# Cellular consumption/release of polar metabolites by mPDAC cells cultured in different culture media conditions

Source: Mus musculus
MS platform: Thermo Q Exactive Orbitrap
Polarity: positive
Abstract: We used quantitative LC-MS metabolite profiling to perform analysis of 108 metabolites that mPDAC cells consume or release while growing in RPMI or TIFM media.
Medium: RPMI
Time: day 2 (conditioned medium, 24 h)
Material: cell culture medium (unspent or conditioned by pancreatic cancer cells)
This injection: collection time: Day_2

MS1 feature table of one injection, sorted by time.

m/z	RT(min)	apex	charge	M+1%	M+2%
340.995	14.65	2.0e5	-	-	-
115.618	14.65	1.8e5	-	-	-
211.764	14.65	1.8e5	-	-	-
115.087	14.65	1.6e5	-	-	-
287.221	14.65	1.5e5	-	-	-
128.710	14.65	1.5e5	-	-	-
121.900	14.65	1.4e5	-	-	-
75.486	14.65	1.3e5	-	-	-
73.610	14.65	1.2e5	-	-	-
87.603	14.65	1.2e5	-	-	-
159.547	14.67	4.7e5	-	-	-
294.446	14.67	2.1e5	-	-	-
138.039	14.67	2.0e5	-	-	-
152.945	14.67	1.9e5	-	-	-
90.091	14.67	1.9e5	-	-	-
469.808	14.67	1.9e5	-	-	-
149.338	14.67	1.8e5	-	-	-
119.328	14.67	1.7e5	-	-	-
162.562	14.67	1.6e5	-	-	-
92.482	14.67	1.6e5	-	-	-
227.563	14.67	1.6e5	-	-	-
85.261	14.67	1.4e5	-	-	-
94.785	14.67	1.4e5	-	-	-
88.800	14.67	1.3e5	-	-	-
72.699	14.67	1.3e5	-	-	-
121.251	14.67	1.2e5	-	-	-
183.144	14.69	6.1e5	-	-	-
175.134	14.69	5.9e5	-	-	-
175.086	14.69	5.4e5	-	-	-
175.155	14.69	4.9e5	-	-	-
203.121	14.69	3.8e5	-	-	-
219.109	14.69	3.8e5	-	-	-
87.079	14.69	2.4e5	-	-	-
668.188	14.69	1.7e5	-	-	-
312.404	14.69	1.7e5	-	-	-
829.380	14.69	1.6e5	-	-	-
144.157	14.69	1.5e5	-	-	-
155.740	14.69	1.4e5	-	-	-
107.608	14.69	1.4e5	-	-	-
98.828	14.69	1.4e5	-	-	-
102.889	14.69	1.3e5	-	-	-
74.853	14.69	1.2e5	-	-	-
74.241	14.69	1.1e5	-	-	-
219.084	14.71	5.6e5	-	-	-
175.091	14.71	5.4e5	-	-	-
377.233	14.71	2.8e5	-	-	-
79.115	14.71	1.6e5	-	-	-
98.002	14.71	1.5e5	-	-	-
90.458	14.71	1.3e5	-	-	-
109.253	14.71	1.2e5	-	-	-
93.019	14.71	1.2e5	-	-	-
175.145	14.73	6.1e5	-	-	-
157.109	14.73	2.6e5	-	-	-
184.731	14.73	1.6e5	-	-	-
165.624	14.73	1.4e5	-	-	-
541.362	14.73	1.3e5	-	-	-
74.540	14.73	1.1e5	-	-	-
77.766	14.73	9.1e4	-	-	-
181.161	14.75	3.5e5	-	-	-
74.024	14.75	2.2e5	-	-	-
159.610	14.75	2.0e5	-	-	-
341.063	14.75	1.7e5	-	-	-
173.116	14.75	1.5e5	-	-	-
133.073	14.75	1.5e5	-	-	-
125.920	14.75	1.4e5	-	-	-
85.219	14.75	1.3e5	-	-	-
103.912	14.75	1.2e5	-	-	-
140.854	14.77	1.1e5	-	-	-
74.079	14.79	3.0e5	-	-	-
360.178	14.79	1.2e5	-	-	-
506.440	14.79	1.2e5	-	-	-
130.864	14.79	1.2e5	-	-	-
168.776	14.81	1.5e5	-	-	-
81.562	14.81	1.0e5	-	-	-
253.097	14.83	2.4e5	-	-	-
181.120	14.83	1.3e5	-	-	-
329.140	14.83	1.0e5	-	-	-
76.076	14.85	1.1e5	-	-	-
245.195	14.87	9.8e4	-	-	-
259.118	14.87	9.6e4	-	-	-
181.117	14.89	2.5e5	-	-	-
151.097	14.89	8.7e4	-	-	-
139.051	14.89	8.2e4	-	-	-
181.133	14.91	4.7e5	-	-	-
175.137	14.93	4.8e5	-	-	-
175.086	14.93	3.7e5	-	-	-
181.105	14.93	9.9e4	-	-	-
433.243	14.93	9.0e4	-	-	-
230.140	14.93	8.0e4	-	-	-
85.200	14.93	7.5e4	-	-	-
175.142	14.97	5.7e5	-	-	-
115.979	14.97	7.1e4	-	-	-
157.170	14.97	7.0e4	-	-	-
312.401	14.97	5.6e4	-	-	-
137.984	14.99	7.1e4	-	-	-
360.173	14.99	5.5e4	-	-	-
163.130	14.99	5.1e4	-	-	-
553.937	15.01	1.0e5	-	-	-
174.150	15.01	6.2e4	-	-	-
175.147	15.02	1.1e5	-	-	-
